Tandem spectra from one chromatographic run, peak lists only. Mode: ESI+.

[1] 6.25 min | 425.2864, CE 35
141.0323 11
163.0993 13
185.1087 19
229.2509 10
236.9375 11
257.1256 18
287.1893 7
294.0525 14
323.0216 25
329.1697 36
334.9905 15
343.0416 24
362.9075 17
365.2552 5
369.2615 48
381.8676 16
383.2851 64
383.9778 100
397.6665 26
400.6525 20
401.6568 54
406.7851 70

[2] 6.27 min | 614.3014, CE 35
197.0169 11
268.9503 40
359.1560 39
532.2863 28
539.7504 18
542.4913 67
555.6523 59
567.6608 39
569.8674 60
572.6733 12
587.1196 13
590.4505 100
595.9503 81
596.9097 12
604.6131 42
612.3043 22

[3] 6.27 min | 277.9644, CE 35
199.2190 5
203.1452 6
232.1025 6
235.1443 100
237.0045 81
259.2046 19
260.0256 20

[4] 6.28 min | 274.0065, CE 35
145.0622 11
149.1745 5
153.0094 10
172.1336 6
193.0617 6
199.1329 8
200.0056 4
203.9842 4
208.1433 4
214.0368 5
218.1263 12
228.1144 17
230.2372 18
232.9370 100
246.2354 28
246.9053 9
256.2063 34

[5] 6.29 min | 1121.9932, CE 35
765.9967 7
767.1139 5
778.1371 24
878.0319 12
879.1781 7
890.0757 29
990.1479 100
991.1252 7

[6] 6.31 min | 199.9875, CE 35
158.8623 100

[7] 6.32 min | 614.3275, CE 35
287.3489 25
325.3208 25
485.3626 19
487.5504 10
521.5651 5
533.9068 15
542.7338 17
549.5806 46
554.9442 10
567.8417 26
568.6052 17
569.8851 10
572.8705 36
577.7323 22
581.7167 21
585.9415 63
587.8493 12
595.5283 100
596.4875 32
597.2047 11
604.5882 45

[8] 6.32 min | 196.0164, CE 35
138.0236 74
139.1175 15
151.9706 8
154.8555 100
172.8742 6
178.0705 8

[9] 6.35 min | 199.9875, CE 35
158.8553 100

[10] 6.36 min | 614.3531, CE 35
269.0133 11
335.3052 16
426.2941 9
434.2651 23
485.5233 12
490.3597 17
501.5655 22
510.8896 46
513.7437 10
515.1432 42
521.0858 12
536.9727 13
539.3815 18
555.0354 68
565.0235 21
567.7927 11
572.6804 50
577.4118 70
578.4739 18
583.7918 23
585.8140 36
596.2460 100

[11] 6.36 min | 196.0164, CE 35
137.9938 59
139.1478 10
150.9722 5
151.9440 6
154.9469 100
178.1046 7

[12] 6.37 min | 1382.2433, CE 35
636.3945 46
1302.2899 100
1378.7875 29

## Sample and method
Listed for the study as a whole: Petroselinum crispum, blank sample
Mass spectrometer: LTQ-FT (Thermo Fisher Scientific)
This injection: cultivar: Paramount; treatment: cultivation shelf grown; tissue: shoot; organism: Petroselinum crispum
Data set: LC-MS analysis of parsley
